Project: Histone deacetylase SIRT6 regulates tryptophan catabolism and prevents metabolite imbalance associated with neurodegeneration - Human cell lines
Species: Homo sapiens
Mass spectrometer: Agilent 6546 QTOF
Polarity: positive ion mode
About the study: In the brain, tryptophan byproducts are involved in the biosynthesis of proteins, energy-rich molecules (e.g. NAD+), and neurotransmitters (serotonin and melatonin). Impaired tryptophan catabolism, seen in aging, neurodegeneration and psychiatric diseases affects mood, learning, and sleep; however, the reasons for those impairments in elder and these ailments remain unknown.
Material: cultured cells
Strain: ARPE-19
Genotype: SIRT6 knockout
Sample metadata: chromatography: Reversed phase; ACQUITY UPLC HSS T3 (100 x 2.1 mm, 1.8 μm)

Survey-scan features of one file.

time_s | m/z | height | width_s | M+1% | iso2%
1155 | 181.988 | 4.8e4 | 85 | - | -
1156 | 180.989 | 9.7e4 | 66 | - | -
1156 | 112.956 | 5.5e4 | 79 | - | -
1156 | 143.959 | 2.6e4 | 98 | - | -
1157 | 81.937 | 7.7e4 | 65 | - | -
1157 | 287.888 | 7.7e4 | 48 | - | -
1157 | 153.982 | 4.8e4 | 80 | - | -
1157 | 113.963 | 4.2e4 | 59 | - | -
1157 | 98.512 | 3.2e4 | 60 | - | -
1158 | 131.930 | 3.7e4 | 86 | - | -
1158 | 127.457 | 2.5e4 | 61 | - | -
1161 | 97.968 | 7.7e4 | 64 | - | -
1161 | 348.946 | 7.5e4 | 80 | - | -
1162 | 142.961 | 4.5e4 | 61 | - | -
1162 | 109.022 | 4.0e4 | 60 | - | -
1162 | 140.961 | 3.9e4 | 83 | - | -
1162 | 328.915 | 2.1e4 | 44 | - | -
1163 | 139.963 | 6.7e4 | 66 | - | -
1163 | 147.970 | 4.8e4 | 56 | - | -
1163 | 72.937 | 2.6e4 | 69 | - | -
1165 | 186.981 | 5.7e4 | 112 | - | -
1166 | 304.891 | 2.5e4 | 56 | - | -
1167 | 87.509 | 2.1e4 | 94 | - | -
1168 | 357.447 | 2.8e4 | 86 | - | -
1173 | 140.951 | 4.5e4 | 79 | - | -
1176 | 351.435 | 4.0e4 | 96 | 28 | -
1176 | 349.447 | 1.9e4 | 85 | 59 | -
1180 | 328.433 | 2.7e4 | 70 | - | -
1182 | 371.949 | 2.2e4 | 85 | - | -
1196 | 118.094 | 3.3e4 | 28 | - | -
